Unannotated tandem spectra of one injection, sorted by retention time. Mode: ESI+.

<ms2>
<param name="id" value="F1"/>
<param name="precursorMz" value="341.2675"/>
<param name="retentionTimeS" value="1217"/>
<x>339.0934 339.2073 107.0562 321.1031 135.1246 130.0576 295.2241 105.0747 285.1171 290.1373 253.1466 265.1709 134.0862 324.0793 338.8257 126.0297 331.2191 157.0861</x>
<int>100 79 72 61 60 57 56 50 49 49 46 45 44 44 44 43 43 42</int>
</ms2>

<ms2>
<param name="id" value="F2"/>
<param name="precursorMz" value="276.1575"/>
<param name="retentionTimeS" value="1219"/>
<x>130.0621 131.0667 103.0554 94.0668 129.0365 105.0399 143.0719 150.0650 120.0733 122.0540 261.1234</x>
<int>100 19 18 3 3 3 2 2 2 2 2</int>
</ms2>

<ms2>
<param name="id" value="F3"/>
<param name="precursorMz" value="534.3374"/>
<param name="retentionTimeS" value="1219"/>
<x>274.0844 463.2773 401.3350 481.2939 357.2728 532.2086 383.3245 275.0949 482.2995 465.3042 130.0628 314.1284 475.2029 532.3490 330.1340 347.2274 390.0941 515.2336</x>
<int>100 88 48 39 34 32 26 26 22 19 17 17 17 16 15 14 14 14</int>
</ms2>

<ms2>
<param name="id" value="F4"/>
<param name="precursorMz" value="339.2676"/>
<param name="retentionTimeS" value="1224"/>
<x>339.2659 321.2603 105.0671 337.2255 119.0856 264.1839 279.1743 281.2120 145.1063 107.0873 323.1725 289.1403 332.2017 301.2136 117.0628 305.2337 95.0412 271.1671</x>
<int>100 56 17 15 10 10 10 9 9 8 7 7 7 6 6 6 6 6</int>
</ms2>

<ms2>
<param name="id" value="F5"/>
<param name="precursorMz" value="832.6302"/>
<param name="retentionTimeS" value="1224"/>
<x>440.3346 369.2795 441.3382 370.2805 387.2866 388.2893 405.2966 423.3062 442.3350 337.2475 406.3010 816.6038 371.2850 424.3097 338.2543 817.5890 319.2412 441.1864</x>
<int>100 89 81 60 58 39 20 16 14 12 12 11 10 9 8 7 6 5</int>
</ms2>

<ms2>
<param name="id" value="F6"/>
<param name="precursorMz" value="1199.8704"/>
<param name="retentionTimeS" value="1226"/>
<x>415.2819 807.5728 808.5764 416.2831 456.3072 809.5804 357.2768 433.2895 457.3106 417.2849 785.5930 786.5947 810.5817 358.2854</x>
<int>100 75 41 28 16 12 6 5 5 4 3 3 3 2</int>
</ms2>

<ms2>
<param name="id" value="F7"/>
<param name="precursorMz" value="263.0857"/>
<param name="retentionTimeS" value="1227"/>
<x>140.0509 167.0607 185.0690 141.0513 113.0456 114.0400 115.0504 258.0946 170.0617 116.0489 105.0284 109.1033 261.1056 112.1121 91.0510 159.0555 166.0495 251.0819</x>
<int>100 26 15 14 13 10 10 4 3 3 3 3 3 3 3 3 3 2</int>
</ms2>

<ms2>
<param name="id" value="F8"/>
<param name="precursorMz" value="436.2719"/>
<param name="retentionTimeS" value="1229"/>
<x>312.2512 313.2587 266.2466 111.1141 109.0986 294.2450 314.2587 98.0936 331.2182 398.1649 293.2024 378.1374 349.2001 419.2873 351.1937 301.1656 400.2633 295.1248</x>
<int>100 18 7 6 5 4 4 3 3 3 3 3 2 2 2 2 2 2</int>
</ms2>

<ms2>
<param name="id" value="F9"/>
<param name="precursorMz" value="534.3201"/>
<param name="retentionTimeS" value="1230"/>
<x>534.3226 498.3024 480.2895 126.0361 516.3119 499.3015 517.3134 481.2967 99.0211 518.3149 500.3000 98.0014 482.2890 127.0382 274.0816 105.0683 119.0834 107.0826</x>
<int>100 38 32 32 31 12 11 10 4 3 3 3 3 3 2 2 1 1</int>
</ms2>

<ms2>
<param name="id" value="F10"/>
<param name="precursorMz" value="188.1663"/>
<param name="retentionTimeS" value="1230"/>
<x>91.0513 104.0547 117.0506 115.0526 144.0783 174.1327 127.1097</x>
<int>100 86 50 46 46 42 10</int>
</ms2>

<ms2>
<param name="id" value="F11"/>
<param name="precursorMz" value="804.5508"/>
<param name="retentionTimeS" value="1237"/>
<x>413.2649 414.2677 415.2720 416.2764</x>
<int>100 88 29 3</int>
</ms2>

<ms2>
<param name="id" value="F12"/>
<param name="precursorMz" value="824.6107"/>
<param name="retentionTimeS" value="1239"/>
<x>416.3152 417.3162 436.2723 434.3275 312.2504 435.3247 437.2704 323.2744 418.3146 341.2845 324.2754 313.2574 342.2795 418.1609 438.2887 373.2659 399.3257 381.3126</x>
<int>100 77 76 56 39 35 17 16 13 11 8 7 6 4 3 3 3 2</int>
</ms2>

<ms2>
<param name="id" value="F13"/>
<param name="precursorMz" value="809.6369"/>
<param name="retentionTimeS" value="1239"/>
<x>401.3387 402.3425 383.3291 384.3305 423.2798 355.2516 408.3134 422.1703 421.2461 323.2696 135.1139 365.3091 420.1364 366.3217 403.3611 386.2900 421.1543 330.1475</x>
<int>100 55 53 42 34 21 17 10 9 8 8 8 7 7 6 6 6 6</int>
</ms2>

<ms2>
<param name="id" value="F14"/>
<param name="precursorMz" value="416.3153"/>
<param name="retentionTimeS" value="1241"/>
<x>355.2504 105.0655 414.2810 341.2822 323.2729 386.0374 302.1005 397.2936 109.0977 399.1977 357.2718 374.2724 359.0649 119.0868 337.2481 373.2577 295.2375 117.0679</x>
<int>100 91 91 82 72 62 61 54 51 46 35 33 32 32 32 30 29 27</int>
</ms2>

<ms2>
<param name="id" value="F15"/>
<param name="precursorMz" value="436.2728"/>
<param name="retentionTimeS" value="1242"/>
<x>312.2520 416.3138 341.2843 313.2539 417.3186 323.2734 342.2832 105.0715 294.2388 109.1029 324.2861 385.3048 107.0817 266.2448 95.0788 111.1120 367.2911 131.0830</x>
<int>100 61 26 23 21 12 9 8 7 6 5 5 5 5 4 4 4 4</int>
</ms2>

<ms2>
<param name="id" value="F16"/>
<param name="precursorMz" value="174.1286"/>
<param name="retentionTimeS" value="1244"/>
<x>103.0522 106.0612 94.0578 118.0779 76.0620</x>
<int>100 40 33 26 10</int>
</ms2>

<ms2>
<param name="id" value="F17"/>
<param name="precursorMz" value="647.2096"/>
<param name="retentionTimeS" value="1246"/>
<x>647.2099 629.1902 630.1812 513.0984 645.4486 499.1328 514.1215 485.1026 130.0652 512.0935 482.1153 645.1466 270.3172 356.1033 588.1837 495.0772 515.1313 632.1612</x>
<int>100 51 38 27 22 21 21 19 17 15 14 14 12 11 11 11 11 10</int>
</ms2>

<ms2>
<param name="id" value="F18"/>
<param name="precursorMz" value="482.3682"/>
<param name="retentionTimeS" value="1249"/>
<x>465.3309 346.0950 338.1205 480.2533 119.0837 307.1695 306.1024 465.2097 286.3095 99.0631 421.1483 430.2990 308.2190 291.2066 130.0529 157.1207 331.2308 351.0930</x>
<int>100 53 52 52 51 46 43 42 39 38 38 38 37 36 35 35 33 33</int>
</ms2>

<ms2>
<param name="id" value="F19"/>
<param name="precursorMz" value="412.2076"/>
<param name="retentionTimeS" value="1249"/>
<x>366.2047 395.2933 367.2078 397.3043 357.2718 105.0658 396.3015 358.2739 368.1992 130.0729 107.0804 331.1495 410.2903 330.1461 131.0987</x>
<int>100 24 23 9 7 7 7 5 4 4 3 3 2 2 2</int>
</ms2>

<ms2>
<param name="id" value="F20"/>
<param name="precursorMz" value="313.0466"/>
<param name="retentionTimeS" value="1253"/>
<x>132.0433 313.0464 147.0670 280.0651 104.0481 295.2369 281.0533 298.0235 277.2167 118.0620 293.2062 117.0556 133.0450 279.0582 146.0573 91.0515 148.0733 128.0558</x>
<int>100 40 24 23 19 8 8 7 6 6 6 6 5 5 4 3 3 2</int>
</ms2>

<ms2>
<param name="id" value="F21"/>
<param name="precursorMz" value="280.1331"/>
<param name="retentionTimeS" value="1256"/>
<x>105.0681 103.0513 106.0743 104.0547 115.0585 143.0802 117.0667 130.0619</x>
<int>100 23 10 6 3 3 2 2</int>
</ms2>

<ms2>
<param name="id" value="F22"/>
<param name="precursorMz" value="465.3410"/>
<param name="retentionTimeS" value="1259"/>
<x>395.3087 413.3035 397.3177 105.0645 130.0651 463.2388 95.0758 121.0577 447.2702 109.1023 303.0948 278.7293 463.6967 290.1131 358.1441 414.2947 145.1025 304.1116</x>
<int>100 94 91 80 80 70 62 61 60 55 53 52 51 50 50 49 47 47</int>
</ms2>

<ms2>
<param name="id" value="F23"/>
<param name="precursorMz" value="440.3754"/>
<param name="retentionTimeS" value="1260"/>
<x>369.3136 351.3056 370.3168 387.3224 388.3201 280.1496 107.0814 352.3072 393.1424 299.2303 367.2851 438.3009 331.2200 95.0840 281.2238 385.2865 386.3108 371.3157</x>
<int>100 36 29 22 11 9 7 7 5 4 4 4 4 4 4 4 4 3</int>
</ms2>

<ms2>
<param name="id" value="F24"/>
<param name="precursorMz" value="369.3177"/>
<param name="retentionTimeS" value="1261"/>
<x>367.3150 369.3200 283.2639 367.1862 351.3100 353.1318 332.1978 324.2805 105.0628 323.1784 326.1641 296.2314 269.2522 351.1967 273.2137 295.2706 336.2979 361.6893</x>
<int>100 55 54 32 23 23 19 15 15 14 13 11 10 10 10 9 9 8</int>
</ms2>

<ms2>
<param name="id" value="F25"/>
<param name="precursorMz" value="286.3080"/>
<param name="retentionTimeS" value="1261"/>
<x>284.3291 286.3119</x>
<int>100 18</int>
</ms2>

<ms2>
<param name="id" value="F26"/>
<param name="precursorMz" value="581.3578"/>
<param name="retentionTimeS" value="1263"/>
<x>371.2600 353.2485 372.2653 354.2506 335.2334 564.3207 579.3876 130.0650 546.3246 373.2542 389.2635 528.3112 336.2409 390.2799 565.3345 383.2824 547.3137 564.1224</x>
<int>100 83 31 28 26 20 18 15 13 10 9 8 8 8 7 6 6 5</int>
</ms2>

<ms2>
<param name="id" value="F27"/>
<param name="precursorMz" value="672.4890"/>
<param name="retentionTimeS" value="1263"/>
<x>672.4843 526.3144 556.3626 557.3687 371.2488 291.2223 670.3473 527.3258 544.3640 316.1073 408.2915 117.0896 380.1478 331.1953 558.3494 315.2000 335.2269 637.4394</x>
<int>100 47 34 18 17 15 14 12 11 11 11 11 10 9 9 9 8 8</int>
</ms2>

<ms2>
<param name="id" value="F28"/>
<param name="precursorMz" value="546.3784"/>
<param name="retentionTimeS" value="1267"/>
<x>493.3293 475.3183 121.0623 494.3348 476.3225 122.0681 495.3396 103.0523 337.2512 544.3435 355.2663 477.3189 93.0648 130.0608 511.3376 373.2589</x>
<int>100 90 67 39 29 8 7 6 6 5 5 5 4 3 3 3</int>
</ms2>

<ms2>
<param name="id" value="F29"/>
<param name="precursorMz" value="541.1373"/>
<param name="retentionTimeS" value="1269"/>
<x>482.1002 483.1053 481.0955 484.1034 465.0899 454.1016 480.0840 466.0949</x>
<int>100 22 17 9 6 5 4 2</int>
</ms2>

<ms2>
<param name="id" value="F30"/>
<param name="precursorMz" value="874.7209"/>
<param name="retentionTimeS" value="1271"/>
<x>367.2988 368.2944 858.6852 386.3090 439.3626 403.3248 438.3633 859.6841 365.3237 385.3271 454.3601 369.3169 441.1861 860.7026 383.3299 441.3114 440.3585 350.3018</x>
<int>100 99 91 90 70 57 55 55 53 38 35 33 29 27 26 25 24 24</int>
</ms2>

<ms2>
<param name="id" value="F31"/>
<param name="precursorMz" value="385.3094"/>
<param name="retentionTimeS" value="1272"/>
<x>367.2982 365.3206 349.2845 366.3177 105.0673 385.3131 368.3009 383.3293 289.0475 383.1215 290.0754 279.2079 107.0827 370.2024 93.0624 281.2145 333.2267 95.0049</x>
<int>100 87 66 41 32 30 23 21 13 12 9 8 8 8 8 8 7 7</int>
</ms2>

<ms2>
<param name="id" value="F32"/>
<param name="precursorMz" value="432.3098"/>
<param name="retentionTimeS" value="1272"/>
<x>432.3134 414.2985 339.2669 403.0983 321.2630 415.3070 297.2919 119.0851 107.0838 412.3364 404.0964 91.0515 386.0978 117.0709 402.0703 416.3149 357.2727 145.1037</x>
<int>100 56 30 18 16 16 8 8 7 7 6 5 5 5 4 4 4 4</int>
</ms2>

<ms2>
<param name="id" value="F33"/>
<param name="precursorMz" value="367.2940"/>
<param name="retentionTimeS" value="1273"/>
<x>365.3013 331.2097 351.1204 119.0876 333.1706 107.0871 273.1813 351.2107 326.1881 338.6938 315.1729 313.2412 287.1562 365.0977 339.1697 261.0824 103.0518 281.1732</x>
<int>100 35 21 20 19 18 17 15 15 15 14 13 13 12 12 12 11 11</int>
</ms2>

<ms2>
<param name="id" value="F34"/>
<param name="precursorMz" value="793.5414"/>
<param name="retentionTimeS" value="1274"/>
<x>793.5371 365.2177 565.3239 366.2213 605.5533 566.3351 451.3073 551.4089 465.2322 376.2447 452.3119 537.3237 351.2854 350.1893 552.4073 253.1014 270.0692 423.2169</x>
<int>100 19 8 8 7 6 6 3 3 3 2 2 2 2 2 2 2 2</int>
</ms2>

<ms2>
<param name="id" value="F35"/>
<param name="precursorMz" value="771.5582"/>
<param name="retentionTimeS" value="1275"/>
<x>361.2422 611.4323 771.5550 612.4371 411.3191 362.2447 102.0875 312.2848 401.2404 613.4410 100.0351 313.2884 529.4255 412.3239 363.2499 330.1460 283.1301 443.2484</x>
<int>100 95 78 35 27 23 22 9 8 7 7 6 6 4 4 4 4 3</int>
</ms2>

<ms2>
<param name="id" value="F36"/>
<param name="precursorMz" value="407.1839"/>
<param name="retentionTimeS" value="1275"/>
<x>365.1369 389.1737 267.0962 309.1079 355.2561 310.1148 364.1143 366.1330 390.1832 391.1921 288.1530 337.1420 357.2675 345.2309 338.1457 319.1216 324.1675 295.1082</x>
<int>100 76 72 68 61 42 40 36 35 34 30 29 28 28 27 26 26 25</int>
</ms2>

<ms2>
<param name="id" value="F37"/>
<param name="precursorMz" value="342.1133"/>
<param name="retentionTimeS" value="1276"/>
<x>342.1135 270.0861 117.0648 324.1045 298.0815 312.1022 340.2978 143.0473 274.0949 294.1005 314.1787 110.0638 327.1903 105.0391 278.6910 302.1295 297.1128 340.1494</x>
<int>100 10 9 8 8 8 8 7 7 7 6 6 5 5 5 5 5 5</int>
</ms2>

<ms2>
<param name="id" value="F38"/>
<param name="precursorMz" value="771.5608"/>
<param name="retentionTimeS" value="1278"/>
<x>361.2432 611.4363 771.5572 612.4376 362.2456 411.3209 102.0886 312.2841 401.2339 613.4437 100.0360 412.3266 443.2492 529.4340 283.1266 313.2929 363.2532</x>
<int>100 85 68 30 21 19 18 11 7 7 7 5 4 3 2 2 2</int>
</ms2>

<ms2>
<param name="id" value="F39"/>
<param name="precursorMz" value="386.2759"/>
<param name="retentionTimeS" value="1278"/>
<x>102.0885 361.2393 312.2865 100.0356 271.0712 283.1339 369.2303 313.2862 368.3039 300.0858 367.2946 299.0723 339.1652 384.3611 130.0598 363.1385 362.2545 137.1048</x>
<int>100 83 32 25 21 16 15 15 12 12 11 11 10 10 10 9 9 8</int>
</ms2>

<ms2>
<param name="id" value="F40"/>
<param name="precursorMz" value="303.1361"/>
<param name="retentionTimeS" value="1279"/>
<x>303.1382 105.0403 106.0626 103.0499 107.0630 284.0648 91.0467 147.0446 104.0569 286.1936 130.0726 137.0173 301.1462 92.0517 250.8935 165.9873 173.0842 264.1719</x>
<int>100 66 24 13 6 6 6 6 4 3 3 3 3 3 2 2 2 2</int>
</ms2>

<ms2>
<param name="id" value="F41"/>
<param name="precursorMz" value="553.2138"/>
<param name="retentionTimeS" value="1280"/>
<x>553.2158 329.0262 330.0321 347.0440 331.0366 345.0245 346.0485 344.0408 389.0562 471.1348 332.0417 551.2200 551.4583 551.3319 302.0474 538.1215 472.1454 359.2199</x>
<int>100 27 21 9 8 6 5 3 3 3 3 2 2 2 2 1 1 1</int>
</ms2>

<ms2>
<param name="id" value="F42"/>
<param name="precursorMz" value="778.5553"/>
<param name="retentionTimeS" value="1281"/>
<x>778.5496 358.1367 549.2773 761.5254 359.1431 376.1559 374.1385 318.1059 455.3120 375.1440 548.2502 762.5186 371.2336 377.1776 365.2081 546.2617 479.1213 547.2481</x>
<int>100 39 20 15 12 11 10 9 9 8 7 7 6 6 5 5 5 5</int>
</ms2>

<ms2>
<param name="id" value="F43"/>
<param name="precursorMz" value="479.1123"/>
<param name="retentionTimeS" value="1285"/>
<x>447.0825 429.0714 419.0931 403.0946 373.0854 448.0773 345.0878 420.0867 317.0964 374.0841 445.0621 446.0671 263.0619 430.0988 375.0960 431.0669 477.2177 389.0726</x>
<int>100 72 53 41 38 34 29 23 21 19 17 15 13 13 11 11 11 10</int>
</ms2>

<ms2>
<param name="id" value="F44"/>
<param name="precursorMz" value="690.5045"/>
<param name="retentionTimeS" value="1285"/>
<x>690.4974 673.4663 674.4778 330.1454 688.3259 331.1414 133.0861 675.4597 332.1437 316.1172 315.1825 503.3093 496.1773 387.2912 401.1572 547.3386 327.2093 130.0599</x>
<int>100 40 13 13 5 5 4 3 3 3 3 3 2 2 2 2 2 2</int>
</ms2>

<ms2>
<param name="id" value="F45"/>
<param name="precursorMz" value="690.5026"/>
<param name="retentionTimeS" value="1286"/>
<x>690.4991 673.4709 674.4740 330.1487 315.1894 133.0835 331.1473 547.3249 387.2693 675.4675 688.3238 398.0813 539.1076 441.2741 303.2416 548.3311 503.3022 359.2150</x>
<int>100 44 22 15 9 7 6 6 5 5 5 5 4 4 3 3 3 3</int>
</ms2>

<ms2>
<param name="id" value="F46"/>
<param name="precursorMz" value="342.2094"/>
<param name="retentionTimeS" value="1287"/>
<x>126.0355 324.2029 99.0245 325.2030 342.2060 98.0002 287.2324 97.0126 298.3024 340.0737 100.0227 257.1493 326.2596 340.1660 111.0407 296.2933 100.0717 271.2650</x>
<int>100 92 61 29 28 19 18 16 11 10 10 10 9 8 7 7 7 7</int>
</ms2>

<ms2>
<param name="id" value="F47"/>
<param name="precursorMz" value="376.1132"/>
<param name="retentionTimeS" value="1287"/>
<x>358.1425 356.1266 359.1454 357.1292 341.1067 314.1094 313.1042 342.1070 328.0980 340.1132 326.0983 257.1109 285.1082 374.1380 338.1148 300.0972 256.1071 330.1395</x>
<int>100 56 26 23 15 13 13 13 8 8 5 5 5 5 4 3 3 3</int>
</ms2>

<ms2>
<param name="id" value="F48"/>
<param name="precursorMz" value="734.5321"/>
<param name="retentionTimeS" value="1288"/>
<x>330.1457 734.5293 503.2695 732.5333 331.1506 332.1610 290.1223 717.4792 371.2504 731.4730 544.3741 504.2680 505.2660 715.5162 363.2232 372.2586 387.2560 545.3646</x>
<int>100 68 43 33 31 25 22 20 18 16 12 10 10 9 8 8 7 7</int>
</ms2>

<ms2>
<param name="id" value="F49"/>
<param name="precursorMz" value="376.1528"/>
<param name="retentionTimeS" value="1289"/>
<x>358.1429 356.1276 359.1473 357.1299 341.1060 342.1111 314.1069 313.1069 376.1490 328.0990 340.1211 315.1091 300.1006 257.1116 326.0963 343.1129 374.1366 360.1473</x>
<int>100 37 26 14 12 10 10 9 8 7 6 4 4 4 4 4 3 3</int>
</ms2>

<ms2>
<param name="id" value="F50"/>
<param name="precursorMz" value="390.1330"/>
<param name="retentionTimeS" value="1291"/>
<x>372.1215 357.0975 373.1257 354.1134 374.1307 356.0972 390.1386 358.1345 342.0863 359.1280 313.0999 346.1386 330.1062 329.1013 376.1501 341.0665 314.0803 375.1195</x>
<int>100 29 23 21 20 19 16 14 11 8 6 6 6 6 6 5 5 5</int>
</ms2>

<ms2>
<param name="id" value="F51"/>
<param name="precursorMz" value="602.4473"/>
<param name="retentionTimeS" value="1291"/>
<x>602.4468 585.4211 586.4081 459.2787 376.1584 587.4150 309.1810 453.3348 315.1771 358.1498 318.1228 415.2486 353.2151 426.0821 303.2433 541.4024 497.3835 600.2742</x>
<int>100 88 27 17 9 8 8 7 6 6 6 6 6 5 5 5 5 5</int>
</ms2>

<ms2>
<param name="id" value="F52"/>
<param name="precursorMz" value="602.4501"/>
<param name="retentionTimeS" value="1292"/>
<x>585.4177 602.4451 586.4299 459.2864 587.4193 309.1955 600.3063 133.0846 358.1432 497.3600 319.2210 283.1714 415.2544 332.1599 371.2244 460.2854 353.2145 378.0855</x>
<int>100 91 33 11 9 9 8 7 6 6 4 4 4 4 4 4 4 3</int>
</ms2>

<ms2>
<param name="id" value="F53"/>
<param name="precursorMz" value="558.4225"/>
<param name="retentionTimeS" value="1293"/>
<x>541.3940 558.4207 556.2125 415.2445 542.3860 555.2267 332.0262 330.1444 309.1877 540.1879 371.2239 333.0398 330.0328 257.1148 331.0301 350.0395 130.0569 453.3525</x>
<int>100 84 77 42 40 22 21 20 15 14 14 13 12 10 10 10 10 10</int>
</ms2>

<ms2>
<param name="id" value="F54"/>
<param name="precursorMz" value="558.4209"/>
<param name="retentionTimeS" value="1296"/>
<x>541.3964 558.4174 556.2165 542.4008 415.2491 133.0834 555.2131 330.1548 371.2238 333.0304 349.0498 331.0255 332.0381 543.3962 497.3605 317.2030 543.2167 358.2451</x>
<int>100 67 52 32 27 26 22 21 12 12 11 9 9 8 7 7 7 6</int>
</ms2>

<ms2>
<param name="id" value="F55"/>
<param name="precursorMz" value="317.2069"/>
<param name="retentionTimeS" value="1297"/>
<x>317.2083 300.1690 271.1974 290.1151 267.1520 99.0239 315.0928 109.0922 271.0930 312.1527 95.0805 119.0771 288.1575 280.2320 107.0536 298.0815 105.0589 205.1661</x>
<int>100 2 2 2 2 2 2 2 2 2 2 2 1 1 1 1 1 1</int>
</ms2>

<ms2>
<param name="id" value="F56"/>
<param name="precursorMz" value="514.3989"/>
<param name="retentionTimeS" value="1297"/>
<x>497.3659 514.3946 371.2308 498.3651 133.0849 327.1984 512.3123 283.1794 453.3429 372.2449 342.1247 309.1974 302.1414 496.2016 409.3124 330.1528 498.1368 317.2018</x>
<int>100 24 22 16 14 11 7 7 6 5 5 5 5 5 4 4 4 4</int>
</ms2>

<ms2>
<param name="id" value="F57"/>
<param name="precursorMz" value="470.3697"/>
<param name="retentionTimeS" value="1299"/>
<x>453.3424 327.1982 454.3391 409.3145 133.0830 293.2078 468.2192 283.1808 279.1869 309.2025 407.1657 352.2584 105.0654 397.0973 313.1824 331.2216 295.1214 365.2794</x>
<int>100 51 38 16 15 15 11 11 9 9 9 8 8 8 8 8 7 7</int>
</ms2>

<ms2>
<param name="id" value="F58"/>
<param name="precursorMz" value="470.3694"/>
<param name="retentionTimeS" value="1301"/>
<x>453.3388 327.2021 454.3412 328.2020 409.3173 365.2878 283.1660 107.0894 468.2566 133.0883 407.3313 105.0661 407.1781 352.2606 434.1587 325.1115 359.2038 340.1036</x>
<int>100 39 23 16 13 12 11 11 11 10 10 10 10 9 8 6 6 6</int>
</ms2>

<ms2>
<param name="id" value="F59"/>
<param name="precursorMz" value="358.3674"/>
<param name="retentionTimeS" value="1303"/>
<x>358.3644 325.3262 356.3457 305.1597 331.2189 273.1834 339.2489 356.2046 105.0530 301.1675 221.7567 289.1418 275.1178 327.3334 332.2051 290.1241 271.1303 117.0600</x>
<int>100 8 5 4 2 2 2 2 1 1 1 1 1 1 1 1 1 1</int>
</ms2>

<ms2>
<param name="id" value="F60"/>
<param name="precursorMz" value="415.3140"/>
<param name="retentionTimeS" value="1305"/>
<x>415.3120 102.0919 397.3036 283.2650 413.3015 100.0434 95.0782 105.0678 297.2751 315.2965 315.1578 298.2743 302.0969 398.2878 279.1882 369.1404 130.0723 109.0981</x>
<int>100 83 34 23 21 19 15 12 11 11 11 11 10 9 8 8 7 7</int>
</ms2>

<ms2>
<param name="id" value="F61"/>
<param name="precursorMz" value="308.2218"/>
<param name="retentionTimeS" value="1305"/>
<x>122.0566 308.2249 290.2099 120.0782 291.2072 106.0618 94.0598 292.0739 107.0731 104.0474 192.1456 292.2008 99.0739 105.0592 116.0440 123.0614 151.1296 263.2170</x>
<int>100 91 89 20 19 17 14 14 14 13 12 11 11 10 9 8 8 8</int>
</ms2>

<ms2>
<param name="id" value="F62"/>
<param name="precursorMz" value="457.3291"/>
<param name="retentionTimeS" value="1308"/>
<x>457.3292 265.1764 439.3183 384.3276 402.3402 119.0827 440.3205 95.0802 130.0596 455.2599 383.3224 421.3344 105.0761 277.0875 329.1936 283.0859 366.3213 411.3264</x>
<int>100 14 11 10 7 7 6 5 4 4 3 3 3 3 3 3 3 3</int>
</ms2>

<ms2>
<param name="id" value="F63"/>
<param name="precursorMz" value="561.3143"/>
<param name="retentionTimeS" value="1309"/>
<x>330.1473 331.1540 449.3159 288.0986 503.2647 290.1133 286.0917 315.1283 300.1045 544.3746 314.1140 298.1210 273.0797 297.1072 332.1595 544.0976</x>
<int>100 21 7 5 5 5 4 4 3 3 3 3 3 3 2 2</int>
</ms2>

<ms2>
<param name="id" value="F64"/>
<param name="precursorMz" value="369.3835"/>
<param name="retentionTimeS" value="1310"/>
<x>369.3815 324.3259 325.3292 330.1453 367.2419 290.1144 262.0987 252.1399 314.1096 367.1015</x>
<int>100 40 9 4 2 2 1 1 1 1</int>
</ms2>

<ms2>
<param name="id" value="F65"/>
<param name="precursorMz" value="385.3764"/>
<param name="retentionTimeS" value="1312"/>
<x>324.3252 383.3420 325.3322 368.0452 324.2035 147.0655 367.1213</x>
<int>100 30 20 5 2 2 2</int>
</ms2>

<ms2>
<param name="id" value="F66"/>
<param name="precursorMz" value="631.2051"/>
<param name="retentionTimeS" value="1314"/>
<x>631.2036 613.1966 411.3152 614.1981 497.1105 496.1079 483.1464 412.3258 469.1147 504.5305 301.1313 466.1249 470.1121 629.2144 425.1214 453.1156 330.1478 572.1736</x>
<int>100 78 48 45 27 24 15 14 10 10 10 9 9 9 9 8 8 8</int>
</ms2>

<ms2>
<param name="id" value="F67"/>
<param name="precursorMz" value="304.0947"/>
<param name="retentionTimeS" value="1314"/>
<x>304.0974 288.1250 261.0840 97.0611 260.0756 302.0984 130.0561 289.1260 144.0819 276.1147 115.0335 290.1351 272.0925 107.0978 156.1225 95.0793 117.0462 259.1051</x>
<int>100 19 6 2 2 2 2 2 2 2 2 2 1 1 1 1 1 1</int>
</ms2>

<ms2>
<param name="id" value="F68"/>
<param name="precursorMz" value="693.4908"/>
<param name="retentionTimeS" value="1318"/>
<x>347.2471 693.4855 348.2492 174.1250 349.2517 330.1498 482.1657</x>
<int>100 61 27 5 4 2 2</int>
</ms2>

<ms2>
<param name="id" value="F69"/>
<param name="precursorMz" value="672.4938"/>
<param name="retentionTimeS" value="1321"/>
<x>672.4940 330.1483 655.4497 670.3173 322.0762 115.0716 279.1677 655.2872 434.0886 305.1864 419.0898 477.2626 386.1477 449.1984 273.0576 331.2592 326.1356 358.1366</x>
<int>100 23 21 15 13 13 13 12 10 10 10 10 10 9 9 9 9 9</int>
</ms2>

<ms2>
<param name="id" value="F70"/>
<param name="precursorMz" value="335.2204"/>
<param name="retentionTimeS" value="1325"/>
<x>95.0463 317.2097 335.2224 96.0481 105.0605 259.1723 275.2096 93.0594 330.1486 333.2152 278.1980 104.0591 121.0759 174.1311 139.0739 111.0367 281.1964 120.0717</x>
<int>100 49 44 23 20 19 19 18 17 16 15 15 14 14 14 13 13 12</int>
</ms2>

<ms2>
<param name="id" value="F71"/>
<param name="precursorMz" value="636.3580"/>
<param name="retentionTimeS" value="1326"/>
<x>330.1487 331.1517 332.1618 315.1225 288.1055 274.0933</x>
<int>100 25 10 8 6 2</int>
</ms2>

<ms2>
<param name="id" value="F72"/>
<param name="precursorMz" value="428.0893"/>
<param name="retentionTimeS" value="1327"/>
<x>311.0284 261.1012 262.1040 312.0258 120.0411 412.0790 355.2553 313.0286 413.1569 426.2183 347.2420 409.1005 263.1004 296.0899 131.0657 348.2503 130.0577 309.1394</x>
<int>100 78 15 13 11 11 11 10 10 10 8 8 7 7 6 6 6 6</int>
</ms2>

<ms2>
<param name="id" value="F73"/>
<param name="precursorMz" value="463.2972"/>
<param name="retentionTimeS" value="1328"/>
<x>463.2953 130.0625 447.1964 125.1022 282.1006 461.1864 345.2019 332.1936 117.0112 117.0679 291.1088 292.0609 316.1279 318.0626 328.0842 329.1051 303.1543 283.0964</x>
<int>100 30 27 20 18 17 17 15 13 12 12 12 12 12 12 11 11 11</int>
</ms2>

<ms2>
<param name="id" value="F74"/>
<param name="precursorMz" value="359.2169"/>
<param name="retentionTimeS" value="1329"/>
<x>331.1504 101.0603 121.0626 95.0725 305.1544 343.1335 118.0959 357.3690 266.1952 342.1430 316.1226 307.2220 108.0456 298.0689 339.1743 124.0615 281.1273 325.1792</x>
<int>100 84 78 77 77 76 74 70 67 67 65 64 63 61 60 59 59 59</int>
</ms2>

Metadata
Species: Bacteria (unidentified marine isolate)
Acquired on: micrOTOF-Q II
Preparation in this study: Cultures in A1 liquid medium extracted with ethyl acetate; reverse phase C18 LC-MS on micrOTOF-Q II, electrospray positive mode.
Material: bacterial culture extract
Method: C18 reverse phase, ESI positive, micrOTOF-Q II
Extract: ethyl acetate
Insecticidal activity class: C
Medium: A1 liquid medium
Setting: cnidarian-associated
Title: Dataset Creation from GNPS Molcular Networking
